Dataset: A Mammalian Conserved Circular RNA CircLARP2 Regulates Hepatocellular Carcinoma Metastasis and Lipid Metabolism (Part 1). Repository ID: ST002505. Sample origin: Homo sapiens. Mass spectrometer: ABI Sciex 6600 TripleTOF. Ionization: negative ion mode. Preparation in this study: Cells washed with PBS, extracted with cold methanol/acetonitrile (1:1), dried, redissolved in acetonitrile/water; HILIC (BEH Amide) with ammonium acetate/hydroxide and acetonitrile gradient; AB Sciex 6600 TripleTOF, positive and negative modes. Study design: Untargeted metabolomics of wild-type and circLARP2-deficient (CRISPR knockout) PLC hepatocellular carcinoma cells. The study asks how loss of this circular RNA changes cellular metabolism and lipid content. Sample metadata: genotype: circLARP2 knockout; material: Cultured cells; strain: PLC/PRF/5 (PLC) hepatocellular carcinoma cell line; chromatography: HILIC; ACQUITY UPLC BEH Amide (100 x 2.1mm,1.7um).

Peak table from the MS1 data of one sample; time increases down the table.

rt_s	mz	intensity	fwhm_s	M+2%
87	748.531	4.0e3	6	-
87	159.064	3.4e3	4	-
87	687.544	1.7e3	9	-
87	112.985	1.7e3	7	-
87	200.002	1.3e3	7	-
87	736.536	1.2e3	4	-
87	778.481	1.1e3	8	-
87	498.289	1.0e3	7	-
87	148.040	2.7e3	16	-
87	791.552	2.2e3	14	-
88	265.148	2.3e3	20	-
88	776.560	2.0e3	16	-
88	828.602	1.2e3	7	-
88	846.611	1.1e3	3	-
88	747.050	1.1e3	8	-
88	358.108	1.1e3	15	-
88	241.070	1.0e3	9	-
89	745.061	3.7e3	17	-
89	255.233	3.3e3	13	-
89	144.045	2.3e3	13	-
89	885.553	2.0e3	16	-
89	114.934	1.9e3	3	-
89	750.534	1.8e3	5	-
89	717.533	1.7e3	9	-
89	751.072	1.5e3	10	-
89	847.581	1.4e3	2	-
89	793.534	1.4e3	25	-
89	293.142	1.3e3	6	-
89	734.527	1.2e3	5	-
89	407.257	1.2e3	6	-
89	136.044	1.2e3	7	-
89	178.051	1.1e3	5	-
89	356.052	7.9e3	18	-
89	788.518	2.6e3	14	-
89	792.544	2.2e3	13	-
89	846.594	1.7e3	4	-
89	122.974	1.7e3	17	-
89	221.081	1.5e3	8	-
89	147.030	1.5e3	7	-
89	418.067	1.4e3	12	-
89	450.100	1.2e3	6	-
90	287.140	8.1e3	13	-
90	159.067	3.2e3	8	-
90	138.017	1.8e3	3	-
90	164.033	1.1e3	13	-
90	121.030	7.2e3	19	-
90	411.005	5.2e3	26	-
90	742.543	4.4e3	9	-
90	816.576	1.7e3	5	-
90	776.548	1.4e3	6	-
90	403.047	1.4e3	27	-
90	700.535	1.4e3	6	-
90	745.492	1.3e3	7	-
90	455.962	1.2e3	9	-
90	188.112	1.2e3	8	-
90	746.072	1.2e3	6	-
90	688.532	1.0e3	6	-
90	351.948	3.5e3	11	-
91	193.053	2.0e3	3	-
91	860.598	1.9e3	8	-
91	268.090	1.8e3	5	-
91	187.012	1.6e3	11	-
91	728.557	1.2e3	2	-
91	155.061	1.2e3	7	-
91	183.005	1.1e3	3	-
91	166.015	1.0e3	7	-
92	791.551	2.5e3	3	-
92	146.022	1.3e3	11	-
92	848.571	1.2e3	9	-
92	152.035	1.4e3	10	-
92	802.596	1.3e3	10	-
92	1138.638	1.2e3	13	-
92	172.141	1.1e3	22	-
92	758.568	1.1e3	4	-
93	730.093	5.6e3	8	-
93	788.534	3.0e3	7	-
93	101.061	2.9e3	17	-
93	456.953	2.5e3	4	-
93	118.030	1.5e3	4	-
93	726.543	1.4e3	10	-
93	183.104	1.1e3	7	-
93	356.047	7.2e3	14	-
93	248.969	3.1e3	12	-
93	738.507	2.5e3	7	-
93	111.020	2.5e3	12	-
93	454.962	1.8e3	3	-
93	136.892	1.5e3	3	-
93	211.035	1.3e3	5	-
93	527.066	1.1e3	5	-
94	391.004	5.1e3	32	-
94	183.138	2.5e3	58	-
94	821.570	1.7e3	16	-
94	377.029	1.7e3	21	-
94	885.535	1.7e3	4	-
94	914.644	1.3e3	9	-
94	875.623	1.1e3	4	-
94	180.032	4.6e3	57	-
94	376.035	3.8e3	12	-
94	172.991	3.7e3	28	-
94	366.115	2.6e3	5	-
94	199.170	2.0e3	15	-
94	367.114	1.6e3	5	-
94	250.145	1.5e3	53	-
94	327.234	1.0e3	5	-
95	761.575	1.9e3	11	-
95	439.024	1.6e3	7	-
95	137.024	1.2e3	5	-
95	369.041	1.1e3	7	-
95	728.568	1.1e3	4	-
96	714.505	1.6e3	6	-
96	357.041	1.6e3	4	-
97	332.061	6.4e3	5	-
97	804.576	1.9e3	9	-
97	888.646	1.6e3	5	-
97	1113.630	1.6e3	31	-
97	736.527	1.4e3	6	-
97	884.543	1.4e3	9	-
97	1084.603	1.3e3	20	-
97	211.056	1.2e3	4	-
97	777.558	1.1e3	7	-
97	267.084	4.8e3	14	-
97	334.055	2.5e3	12	-
97	211.059	1.1e3	11	-
98	183.065	5.5e3	22	-
98	332.055	5.1e3	12	-
98	366.122	4.2e3	10	-
98	135.045	3.9e3	48	-
98	96.959	2.5e3	9	-
98	297.091	2.0e3	5	-
98	164.035	1.2e3	16	-
99	138.056	3.9e3	29	-
99	255.230	3.6e3	6	-
99	700.529	3.3e3	6	-
99	135.970	3.1e3	33	-
99	253.069	2.9e3	15	-
99	114.936	2.2e3	48	-
99	724.529	2.1e3	5	-
99	117.929	1.8e3	18	-
99	666.060	1.3e3	50	-
99	901.637	1.2e3	9	-
99	741.521	1.2e3	5	-
99	196.011	1.0e3	27	-
99	376.031	5.7e3	5	-
99	134.894	3.2e3	16	-
99	283.261	2.7e3	5	-
99	289.102	2.4e3	18	-
99	293.143	2.4e3	6	-
99	265.146	1.9e3	35	-
99	152.035	1.6e3	44	-
99	872.613	1.2e3	24	-
100	122.061	3.2e3	26	-
100	187.043	2.7e3	35	-
100	874.617	2.3e3	27	-
100	1112.620	2.3e3	18	-
100	183.141	2.2e3	11	-
100	720.496	2.0e3	33	-
100	157.086	1.9e3	17	-
100	63.993	1.9e3	15	-
100	158.127	1.5e3	11	-
100	137.027	1.5e3	4	-
100	688.545	1.2e3	9	-
100	760.536	1.1e3	4	-
101	774.539	4.2e3	10	-
101	151.058	1.8e3	7	-
101	790.542	6.6e3	16	-
101	143.107	3.2e3	64	-
101	817.583	2.2e3	7	-
101	170.996	1.9e3	31	-
101	341.088	1.2e3	7	-
102	241.073	1.5e3	13	-
102	193.049	1.4e3	10	-
102	778.563	1.1e3	8	-
103	407.255	2.7e3	15	-
103	885.549	2.6e3	8	-
103	356.099	1.7e3	4	-
103	139.076	1.5e3	8	-
103	900.631	1.3e3	7	-
103	183.005	1.2e3	34	-
103	132.047	1.2e3	3	-
103	328.234	1.2e3	3	-
103	239.068	1.2e3	10	-
103	865.579	1.1e3	15	-
104	149.027	2.0e3	6	-
104	145.049	1.8e3	38	-
104	763.510	1.7e3	16	-
104	842.588	1.5e3	10	-
104	517.156	1.4e3	11	-
104	75.008	1.4e3	5	-
104	701.521	1.3e3	10	-
104	757.561	1.0e3	8	-
105	148.040	4.7e3	52	-
105	792.557	2.6e3	4	-
105	169.069	2.5e3	15	-
105	149.024	2.2e3	25	-
105	227.202	1.3e3	26	-
105	146.966	1.2e3	19	-
105	830.602	1.1e3	7	-
106	717.530	3.3e3	9	-
106	283.264	2.1e3	25	-
106	136.891	1.2e3	17	-
